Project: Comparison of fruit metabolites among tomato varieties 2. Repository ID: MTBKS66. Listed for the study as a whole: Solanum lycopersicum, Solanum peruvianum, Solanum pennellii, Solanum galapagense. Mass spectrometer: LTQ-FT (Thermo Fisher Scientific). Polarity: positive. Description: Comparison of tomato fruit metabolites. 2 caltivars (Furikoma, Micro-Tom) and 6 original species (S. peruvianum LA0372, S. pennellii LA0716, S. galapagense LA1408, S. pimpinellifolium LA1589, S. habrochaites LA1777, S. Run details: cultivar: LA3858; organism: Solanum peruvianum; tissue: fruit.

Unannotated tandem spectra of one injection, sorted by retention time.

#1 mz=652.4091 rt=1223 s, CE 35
634.4026: 1.00
592.4045: 1.00
591.4337: 0.94
633.6193: 0.19
574.3631: 0.18
590.5694: 0.13
573.4183: 0.09
545.3666: 0.06
544.3903: 0.04
605.1642: 0.04

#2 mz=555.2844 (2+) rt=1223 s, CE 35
538.3608: 1.00
489.6321: 0.48
497.5110: 0.37
394.5210: 0.32
537.3145: 0.30
393.3239: 0.29
523.3693: 0.27
543.9042: 0.26
407.4095: 0.24
462.2277: 0.18
473.9698: 0.18
661.5787: 0.18
634.3803: 0.17
494.7629: 0.16

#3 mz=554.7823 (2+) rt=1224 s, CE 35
536.3331: 1.00
691.2145: 0.83
538.1094: 0.60
392.3786: 0.55
490.1940: 0.50
425.6840: 0.43
576.3658: 0.39
353.0308: 0.36
184.9062: 0.33
543.4589: 0.31
535.4139: 0.30
407.2661: 0.27
822.4977: 0.27
393.3954: 0.26

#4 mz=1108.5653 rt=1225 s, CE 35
1047.4353: 1.00
1048.4739: 0.69
1090.4883: 0.40
1089.6343: 0.09
1029.3589: 0.08
1030.5092: 0.05

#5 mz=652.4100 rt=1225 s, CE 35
592.4653: 1.00
591.3818: 0.66
634.3735: 0.58
574.3852: 0.13
633.4751: 0.09
590.3447: 0.06
573.3580: 0.06
545.3131: 0.05
544.3144: 0.03

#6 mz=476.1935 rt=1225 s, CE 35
314.2624: 1.00
467.8565: 0.53
431.4996: 0.21
458.3660: 0.16
411.7682: 0.15
354.1764: 0.15
395.4280: 0.13
385.0467: 0.12
231.2871: 0.12
266.2769: 0.11
311.1985: 0.11
415.9888: 0.10
179.1735: 0.10
440.3259: 0.08

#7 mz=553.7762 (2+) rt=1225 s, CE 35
690.4286: 1.00
632.1293: 0.77
575.2173: 0.54
542.1795: 0.43
457.1396: 0.42
676.7119: 0.40
733.3138: 0.38
681.6657: 0.37
632.9205: 0.33
691.4103: 0.33
494.8552: 0.26
575.9761: 0.26
621.9821: 0.23
535.4052: 0.22

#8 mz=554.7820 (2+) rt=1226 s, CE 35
691.4380: 1.00
536.2821: 0.94
677.6029: 0.93
632.8636: 0.54
538.2606: 0.50
576.5218: 0.49
542.2753: 0.48
500.1363: 0.37
457.7755: 0.36
545.4681: 0.33
509.3976: 0.33
678.4732: 0.33
537.3109: 0.31
392.4520: 0.31

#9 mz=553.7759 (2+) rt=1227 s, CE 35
690.5694: 1.00
632.1690: 0.53
676.4912: 0.46
489.1545: 0.28
575.3238: 0.27
547.4362: 0.26
733.0528: 0.24
533.3248: 0.24
451.1823: 0.23
701.5155: 0.23
691.4053: 0.22
541.9743: 0.21
527.8346: 0.21
532.3019: 0.19

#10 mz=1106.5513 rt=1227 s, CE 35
1046.4417: 1.00
1028.3787: 0.08
1088.5216: 0.07
428.3440: 0.04

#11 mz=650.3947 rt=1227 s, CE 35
590.3861: 1.00
572.3129: 0.11
632.3062: 0.07
543.3832: 0.05

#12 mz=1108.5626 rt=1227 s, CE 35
1048.4166: 1.00
1047.3719: 0.76
1090.5758: 0.25
1030.4028: 0.07
1089.6343: 0.07
1029.4075: 0.05

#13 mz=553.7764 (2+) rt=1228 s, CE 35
690.4988: 1.00
456.9883: 0.35
528.1750: 0.32
676.5337: 0.31
547.3632: 0.30
425.8000: 0.27
631.8956: 0.26
621.7224: 0.24
542.3751: 0.20
747.1505: 0.19
481.5424: 0.19
472.3474: 0.18
701.3708: 0.18
691.3554: 0.18

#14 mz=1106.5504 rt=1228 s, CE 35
1046.4072: 1.00
1088.4180: 0.08
1028.4353: 0.06
428.3823: 0.04

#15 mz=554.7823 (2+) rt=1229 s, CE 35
534.3632: 1.00
489.7025: 0.66
538.1797: 0.64
691.5719: 0.61
690.7037: 0.46
536.1802: 0.46
490.7053: 0.41
538.8208: 0.34
500.2155: 0.33
407.1237: 0.31
632.9487: 0.30
575.9368: 0.27
393.2980: 0.26
692.4158: 0.24

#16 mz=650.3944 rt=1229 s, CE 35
590.3698: 1.00
572.3683: 0.11
632.2986: 0.09
543.3336: 0.05

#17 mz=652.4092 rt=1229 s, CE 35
592.3779: 1.00
574.3824: 0.10
634.2879: 0.09
545.2349: 0.07

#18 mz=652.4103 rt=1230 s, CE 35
592.4057: 1.00
574.3818: 0.10
634.3426: 0.09
545.2930: 0.06

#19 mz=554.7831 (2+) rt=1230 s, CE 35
677.4683: 1.00
542.2979: 0.93
534.2130: 0.84
691.1686: 0.78
632.7960: 0.74
576.4884: 0.67
548.0504: 0.64
363.8826: 0.59
536.3386: 0.59
475.0756: 0.57
692.0204: 0.56
538.1658: 0.53
481.6459: 0.44
702.4654: 0.42

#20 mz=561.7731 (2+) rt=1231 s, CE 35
399.4582: 1.00
255.2554: 0.38
273.3010: 0.16
400.5488: 0.15
398.5314: 0.13
473.7767: 0.10
520.5395: 0.08
518.1896: 0.07
436.3518: 0.06
256.2368: 0.06
380.3984: 0.06
385.3641: 0.05
274.1297: 0.04
379.5239: 0.04

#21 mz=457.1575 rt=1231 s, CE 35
294.9459: 1.00
439.1731: 0.96
415.3720: 0.46
382.3223: 0.29
163.1793: 0.29
391.4778: 0.27
396.1758: 0.21
354.1828: 0.19
432.2812: 0.19
388.2063: 0.19
355.2585: 0.18
282.9071: 0.18
421.4084: 0.17
193.1402: 0.15

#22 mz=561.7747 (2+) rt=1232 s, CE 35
399.4405: 1.00
398.5670: 0.44
256.3505: 0.21
255.1764: 0.16
400.5535: 0.12
273.3948: 0.07
381.5543: 0.07
435.2195: 0.07
543.2377: 0.04

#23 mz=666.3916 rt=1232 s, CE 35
606.2957: 1.00
648.4112: 0.09
577.3220: 0.03

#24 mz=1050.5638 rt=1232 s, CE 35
1032.4893: 1.00
414.3382: 0.07
576.4072: 0.05
594.3536: 0.04
432.3833: 0.04

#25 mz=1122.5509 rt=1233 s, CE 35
1062.3481: 1.00
444.3034: 0.25
1104.3834: 0.21
606.3490: 0.13
930.4064: 0.09
504.3085: 0.05
990.4072: 0.05
426.3966: 0.04
486.3986: 0.04
900.4149: 0.04
972.4330: 0.03

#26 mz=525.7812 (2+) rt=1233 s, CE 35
435.2024: 1.00
499.8046: 0.68
504.9678: 0.64
596.8430: 0.54
507.0440: 0.51
703.3533: 0.41
485.1197: 0.41
363.1431: 0.38
220.1170: 0.35
258.0330: 0.31
721.7797: 0.30
598.5858: 0.25
489.2582: 0.23
454.3024: 0.21

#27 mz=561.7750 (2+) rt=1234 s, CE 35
399.3856: 1.00
398.3715: 0.29
400.4510: 0.23
255.2764: 0.14
256.2451: 0.13
381.2914: 0.07
273.2853: 0.05

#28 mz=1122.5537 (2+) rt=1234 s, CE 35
1062.3760: 1.00
444.3522: 0.28
1104.5120: 0.25
930.4460: 0.13
606.4221: 0.13
426.3873: 0.05
990.3585: 0.05
900.3755: 0.04
972.5566: 0.04
486.3439: 0.04
1044.5229: 0.04
504.4112: 0.04
666.3166: 0.03

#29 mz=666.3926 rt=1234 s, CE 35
606.3339: 1.00
648.4058: 0.10
577.2554: 0.04

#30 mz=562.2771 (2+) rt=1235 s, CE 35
399.4130: 1.00
398.3176: 0.35
400.4323: 0.20
256.3456: 0.12
255.1984: 0.11
381.4275: 0.07
519.5759: 0.04
173.2544: 0.04
544.4845: 0.03
380.1878: 0.03
273.1690: 0.03

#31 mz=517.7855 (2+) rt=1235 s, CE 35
458.3503: 1.00
356.3342: 0.83
500.2653: 0.73
414.5597: 0.54
495.0644: 0.52
487.7733: 0.40
377.4150: 0.38
499.1260: 0.35
498.0950: 0.34
316.2606: 0.34
273.1531: 0.31
537.4762: 0.30
470.1143: 0.30
394.2451: 0.27

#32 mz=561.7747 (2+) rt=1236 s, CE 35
399.4045: 1.00
398.4097: 0.28
400.4647: 0.21
255.3137: 0.20
256.3223: 0.13
381.3970: 0.11
273.2317: 0.05

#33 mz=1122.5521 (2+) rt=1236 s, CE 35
1062.3956: 1.00
444.3116: 0.24
1104.4303: 0.24
606.3390: 0.14
930.4052: 0.11
990.4111: 0.05
426.3487: 0.04
972.4280: 0.04
504.4396: 0.03

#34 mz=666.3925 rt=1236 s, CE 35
606.3173: 1.00
648.4181: 0.10
577.3160: 0.04

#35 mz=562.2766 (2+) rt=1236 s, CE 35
399.3995: 1.00
400.3790: 0.33
398.3238: 0.27
255.1624: 0.24
256.2607: 0.18
381.4344: 0.10
273.3039: 0.09
382.5431: 0.07
397.1755: 0.05
436.2655: 0.05
285.1846: 0.04
541.7817: 0.04
163.2298: 0.04
199.2004: 0.04

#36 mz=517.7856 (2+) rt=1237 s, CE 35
458.4207: 1.00
356.3178: 0.56
499.3265: 0.37
404.4655: 0.30
500.2112: 0.22
498.1160: 0.21
496.9988: 0.13
368.2973: 0.12
175.1866: 0.11
443.7494: 0.11
426.4075: 0.11
476.4776: 0.10
165.2759: 0.09
376.2689: 0.09

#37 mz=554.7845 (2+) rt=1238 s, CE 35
543.3522: 1.00
536.2560: 0.76
539.2133: 0.50
677.8129: 0.48
621.9996: 0.45
538.1725: 0.45
669.6424: 0.42
394.6619: 0.40
633.0458: 0.40
531.9366: 0.37
352.7097: 0.36
407.0950: 0.35
535.1094: 0.35
691.0997: 0.33

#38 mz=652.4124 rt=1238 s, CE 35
592.3681: 1.00
574.3948: 0.11
634.3222: 0.09
545.2754: 0.07

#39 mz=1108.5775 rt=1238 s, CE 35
1048.4908: 1.00
1030.4985: 0.09
1090.4966: 0.07

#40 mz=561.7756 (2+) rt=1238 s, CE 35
255.1486: 1.00
432.1490: 0.84
399.5190: 0.61
435.2495: 0.43
273.2491: 0.33
398.5405: 0.31
381.4811: 0.23
541.7538: 0.18
286.1697: 0.17
431.1591: 0.13
285.4557: 0.13
543.4650: 0.13
256.2962: 0.11
486.1574: 0.11

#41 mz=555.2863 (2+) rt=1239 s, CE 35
394.4375: 1.00
538.1893: 0.48
536.9399: 0.22
693.5124: 0.09
541.4338: 0.08
376.3645: 0.08
501.4279: 0.07
535.9521: 0.06
546.3259: 0.05
412.6046: 0.04
520.0214: 0.04
488.6772: 0.04
407.3228: 0.04
198.2383: 0.04

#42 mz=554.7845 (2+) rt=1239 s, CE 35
725.2808: 1.00
539.1249: 0.85
536.0916: 0.84
691.1904: 0.78
504.8650: 0.69
392.1732: 0.68
393.2734: 0.66
683.9094: 0.57
548.0536: 0.49
354.8510: 0.47
518.2437: 0.45
423.1115: 0.42
524.5262: 0.42
544.7399: 0.40

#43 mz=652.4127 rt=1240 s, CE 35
592.3925: 1.00
574.3539: 0.11
545.3675: 0.07
634.3204: 0.07

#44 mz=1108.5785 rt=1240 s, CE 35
1048.3894: 1.00
1030.4087: 0.10
1090.4987: 0.10
1001.2914: 0.03

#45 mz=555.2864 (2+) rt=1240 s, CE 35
394.3909: 1.00
538.4270: 0.23
423.1402: 0.16
407.3010: 0.15
376.2596: 0.11
379.5524: 0.09
493.3238: 0.07
268.3710: 0.06
347.1905: 0.06
392.3748: 0.05
587.6224: 0.05
162.2999: 0.05
509.5035: 0.04
252.2703: 0.03

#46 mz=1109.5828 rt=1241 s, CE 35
1049.5065: 1.00
1048.8586: 0.30
1031.3540: 0.11
1091.4496: 0.10

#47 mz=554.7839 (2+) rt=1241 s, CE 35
392.5836: 1.00
535.4240: 0.86
624.3754: 0.85
423.0808: 0.72
352.6368: 0.57
193.1799: 0.49
488.1282: 0.45
527.3655: 0.44
295.2602: 0.43
214.2682: 0.39
404.9584: 0.38
677.4568: 0.37
495.0903: 0.36
690.8819: 0.34

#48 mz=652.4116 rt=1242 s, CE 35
592.3646: 1.00
574.4954: 0.11
634.4298: 0.08
545.2593: 0.07

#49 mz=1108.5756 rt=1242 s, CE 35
1048.4558: 1.00
1030.5012: 0.09
1090.3772: 0.09
1001.3824: 0.04

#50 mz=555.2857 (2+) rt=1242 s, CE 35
394.4390: 1.00
538.2682: 0.38
423.1968: 0.23
498.4425: 0.11
376.3848: 0.09
588.0160: 0.08
540.1116: 0.07
362.6021: 0.07
583.7253: 0.06
392.8840: 0.05
407.4713: 0.05
200.1401: 0.05
502.6868: 0.04
482.5377: 0.04

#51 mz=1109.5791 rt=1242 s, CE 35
1049.4510: 1.00
1048.6030: 0.17
1091.3875: 0.10
1031.6248: 0.08
1031.0015: 0.04

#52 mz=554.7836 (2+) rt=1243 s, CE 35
538.2279: 1.00
542.3575: 0.70
540.0531: 0.43
522.9011: 0.42
407.4000: 0.35
548.7292: 0.33
676.9365: 0.30
533.9744: 0.27
529.5740: 0.22
733.9482: 0.22
392.5227: 0.21
444.7017: 0.20
691.4001: 0.20
580.3072: 0.18

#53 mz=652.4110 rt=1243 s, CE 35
592.4208: 1.00
574.3976: 0.11
634.4041: 0.09
545.2996: 0.07

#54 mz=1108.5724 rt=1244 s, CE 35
1048.5057: 1.00
1030.5308: 0.10
1090.4200: 0.09
1001.3827: 0.03

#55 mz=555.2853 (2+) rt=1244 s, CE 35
394.4732: 1.00
538.4323: 0.69
636.5236: 0.17
537.0891: 0.16
376.3252: 0.15
525.5473: 0.12
526.4759: 0.11
489.8658: 0.08
692.2779: 0.08
531.7384: 0.08
294.7980: 0.08
583.4577: 0.08
351.2310: 0.07
523.1808: 0.07

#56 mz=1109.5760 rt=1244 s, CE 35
1049.6042: 1.00
1048.7008: 0.18
1031.4597: 0.11
1091.5684: 0.10

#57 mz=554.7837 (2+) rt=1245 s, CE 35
538.9901: 1.00
538.2601: 0.92
548.0029: 0.89
691.2898: 0.87
536.4476: 0.64
632.9004: 0.43
702.1141: 0.40
668.9276: 0.40
682.3387: 0.36
506.7559: 0.34
492.0411: 0.32
577.0673: 0.32
425.7538: 0.31
473.7595: 0.31

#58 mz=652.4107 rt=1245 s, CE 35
592.3787: 1.00
574.3854: 0.11
634.3228: 0.08
545.3056: 0.06

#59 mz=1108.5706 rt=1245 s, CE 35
1048.4458: 1.00
1030.5175: 0.09
1090.4191: 0.07

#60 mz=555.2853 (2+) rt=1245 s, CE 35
538.1686: 1.00
537.4787: 0.44
491.3840: 0.35
394.3852: 0.32
678.7110: 0.27
692.0203: 0.25
407.1790: 0.23
534.7628: 0.23
492.8087: 0.23
393.1653: 0.21
628.6261: 0.18
543.2986: 0.16
577.2578: 0.15
469.8250: 0.15

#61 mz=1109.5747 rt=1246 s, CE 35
1049.4463: 1.00
1031.5375: 0.08
1091.4033: 0.08

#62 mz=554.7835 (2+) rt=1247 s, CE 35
632.8644: 1.00
548.0540: 0.79
536.9439: 0.71
691.1492: 0.69
536.1878: 0.60
452.6720: 0.55
538.0651: 0.53
510.6915: 0.52
457.3972: 0.51
691.9021: 0.49
542.5289: 0.40
472.4718: 0.36
481.6170: 0.35
518.2258: 0.31

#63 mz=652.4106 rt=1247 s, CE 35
592.3970: 1.00
574.3826: 0.10
634.3757: 0.08
545.3551: 0.06

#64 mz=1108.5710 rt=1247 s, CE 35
1048.4547: 1.00
1090.3759: 0.09
1030.4329: 0.09

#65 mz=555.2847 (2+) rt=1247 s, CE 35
538.1508: 1.00
537.0345: 0.74
505.6089: 0.42
483.7224: 0.36
407.3185: 0.36
543.4888: 0.34
633.4918: 0.28
461.0709: 0.26
766.4720: 0.24
692.4103: 0.24
394.1124: 0.24
539.8903: 0.22
546.1136: 0.20
534.7158: 0.20

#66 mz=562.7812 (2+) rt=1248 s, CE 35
533.5423: 1.00
548.9305: 0.69
544.2121: 0.54
475.1243: 0.51
432.1934: 0.40
545.2039: 0.40
400.3101: 0.36
553.6966: 0.28
769.8884: 0.27
534.4759: 0.25
531.3518: 0.25
433.0903: 0.24
526.3303: 0.20
382.3610: 0.19

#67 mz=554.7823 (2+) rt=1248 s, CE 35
536.1758: 1.00
691.2388: 0.95
548.1884: 0.89
473.8016: 0.55
392.1704: 0.50
489.8576: 0.50
542.7507: 0.45
678.1354: 0.40
457.5394: 0.31
624.1324: 0.29
495.1758: 0.27
540.4305: 0.27
576.6469: 0.26
616.1755: 0.26

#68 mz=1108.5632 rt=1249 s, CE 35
1048.4580: 1.00
1030.5400: 0.10
1090.4868: 0.10

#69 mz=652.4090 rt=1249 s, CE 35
592.3881: 1.00
574.3876: 0.11
634.3367: 0.09
545.2518: 0.06

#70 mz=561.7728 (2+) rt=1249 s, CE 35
474.6662: 1.00
533.3459: 0.38
543.2849: 0.36
399.4825: 0.34
432.1810: 0.33
255.2855: 0.23
273.1579: 0.23
435.2363: 0.17
553.1960: 0.17
501.5543: 0.16
465.4329: 0.16
544.3018: 0.13
431.0850: 0.12
497.2446: 0.12

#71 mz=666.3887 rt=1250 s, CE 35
606.3499: 1.00
648.3159: 0.08
577.1769: 0.05

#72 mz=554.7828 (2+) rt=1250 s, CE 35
536.2533: 1.00
691.6393: 1.00
576.3276: 0.79
495.5300: 0.68
542.3194: 0.64
548.0759: 0.57
691.0000: 0.55
533.1946: 0.48
622.5820: 0.44
392.0760: 0.43
632.2344: 0.38
539.0920: 0.36
481.4941: 0.35
538.2402: 0.35

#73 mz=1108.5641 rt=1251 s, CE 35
1048.4485: 1.00
1030.3741: 0.09
1090.4376: 0.08
1001.4169: 0.04

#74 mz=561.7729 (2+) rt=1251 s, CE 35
474.5588: 1.00
543.2624: 0.75
432.0099: 0.35
533.3749: 0.32
475.3719: 0.26
399.4681: 0.25
400.3265: 0.24
255.2200: 0.23
531.4621: 0.21
517.1600: 0.17
379.1168: 0.16
398.4391: 0.15
433.0334: 0.14
285.9967: 0.13

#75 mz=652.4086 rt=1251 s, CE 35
592.3985: 1.00
574.3967: 0.11
634.3270: 0.09
545.3120: 0.06

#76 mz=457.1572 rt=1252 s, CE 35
439.0913: 1.00
295.1504: 0.95
387.3974: 0.53
277.2095: 0.53
430.0931: 0.42
375.9155: 0.34
301.1241: 0.33
421.4574: 0.30
397.3044: 0.28
307.7024: 0.28
395.3792: 0.26
367.4317: 0.24
377.8867: 0.24
399.3438: 0.22

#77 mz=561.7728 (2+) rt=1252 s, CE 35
474.7416: 1.00
533.4189: 0.68
255.3034: 0.45
400.3560: 0.34
549.7739: 0.32
543.3673: 0.31
399.4804: 0.28
856.6297: 0.26
431.7507: 0.20
335.7979: 0.16
858.4777: 0.16
434.6090: 0.15
323.4913: 0.14
504.9916: 0.13

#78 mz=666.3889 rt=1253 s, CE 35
606.3120: 1.00
648.4138: 0.07
577.1446: 0.04

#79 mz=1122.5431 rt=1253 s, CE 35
1062.3979: 1.00
444.2848: 0.29
1104.4642: 0.19
606.4313: 0.09
930.3500: 0.09
504.3422: 0.07
990.4160: 0.05
426.3026: 0.05
972.3978: 0.04
666.3455: 0.04

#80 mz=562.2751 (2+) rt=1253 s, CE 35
533.5377: 1.00
474.8647: 0.46
544.3282: 0.45
532.0811: 0.38
364.3422: 0.22
512.8933: 0.19
441.8267: 0.17
531.2703: 0.16
391.2799: 0.16
549.1201: 0.16
553.6807: 0.16
400.4006: 0.12
255.3448: 0.11
507.8472: 0.11

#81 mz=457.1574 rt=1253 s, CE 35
324.9764: 1.00
294.9760: 0.86
349.1400: 0.35
223.1525: 0.34
439.2320: 0.29
364.2609: 0.23
387.8175: 0.20
309.1243: 0.20
188.9071: 0.18
172.9490: 0.18
428.3264: 0.16
432.4336: 0.15
249.2479: 0.14
383.2348: 0.14

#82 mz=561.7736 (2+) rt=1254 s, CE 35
544.4130: 1.00
543.0999: 0.78
399.1878: 0.75
255.3073: 0.65
475.0298: 0.52
349.2474: 0.45
517.5892: 0.45
432.1066: 0.40
471.2234: 0.35
325.0930: 0.35
256.3701: 0.30
533.3552: 0.28
273.2213: 0.27
397.5144: 0.25

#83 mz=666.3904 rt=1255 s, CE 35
606.3157: 1.00
648.3926: 0.06
577.1435: 0.04

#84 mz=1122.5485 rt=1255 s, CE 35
1062.3862: 1.00
444.3857: 0.27
1104.5078: 0.16
606.2663: 0.16
930.3787: 0.10
504.3105: 0.07
990.3789: 0.06
426.4022: 0.06
972.4991: 0.03
900.5967: 0.03
666.3349: 0.03

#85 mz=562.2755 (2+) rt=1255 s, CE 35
544.3258: 1.00
255.3582: 0.33
510.0892: 0.23
399.5204: 0.20
398.1812: 0.19
857.2969: 0.18
256.2897: 0.16
368.0831: 0.15
898.5173: 0.15
169.3164: 0.13
224.5747: 0.13
465.1993: 0.12
400.4913: 0.12
273.0985: 0.11

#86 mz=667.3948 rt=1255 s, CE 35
607.3654: 1.00
606.4900: 0.09
649.4121: 0.06
578.2316: 0.04

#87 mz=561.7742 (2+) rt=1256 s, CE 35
399.5322: 1.00
255.2716: 0.71
549.5701: 0.43
417.1681: 0.36
435.0536: 0.31
542.9439: 0.27
398.9225: 0.21
256.0887: 0.19
343.4024: 0.18
516.8957: 0.18
382.3976: 0.18
486.2256: 0.18
529.4166: 0.18
483.0100: 0.18

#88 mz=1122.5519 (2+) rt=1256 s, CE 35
1062.3547: 1.00
444.2707: 0.30
1104.5444: 0.20
606.2991: 0.13
930.4618: 0.08
504.2696: 0.07
426.4186: 0.05
990.5347: 0.05
972.5159: 0.04

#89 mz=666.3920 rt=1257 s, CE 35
606.3535: 1.00
648.3997: 0.06
577.2063: 0.04

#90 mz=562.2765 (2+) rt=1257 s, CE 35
544.3456: 1.00
399.4598: 0.54
255.4780: 0.48
533.4059: 0.43
435.4495: 0.39
167.1195: 0.20
475.7706: 0.18
398.4190: 0.18
542.0211: 0.17
382.4916: 0.17
534.3165: 0.16
385.5385: 0.16
191.9188: 0.16
502.4799: 0.15

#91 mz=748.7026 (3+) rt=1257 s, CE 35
730.4720: 1.00
732.3055: 0.90
520.4658: 0.54
687.4150: 0.47
435.1639: 0.38
664.1094: 0.31
586.3828: 0.28
273.3912: 0.24
734.0552: 0.24
527.0667: 0.20
588.4597: 0.17
338.1502: 0.16
627.1882: 0.15
566.2005: 0.15
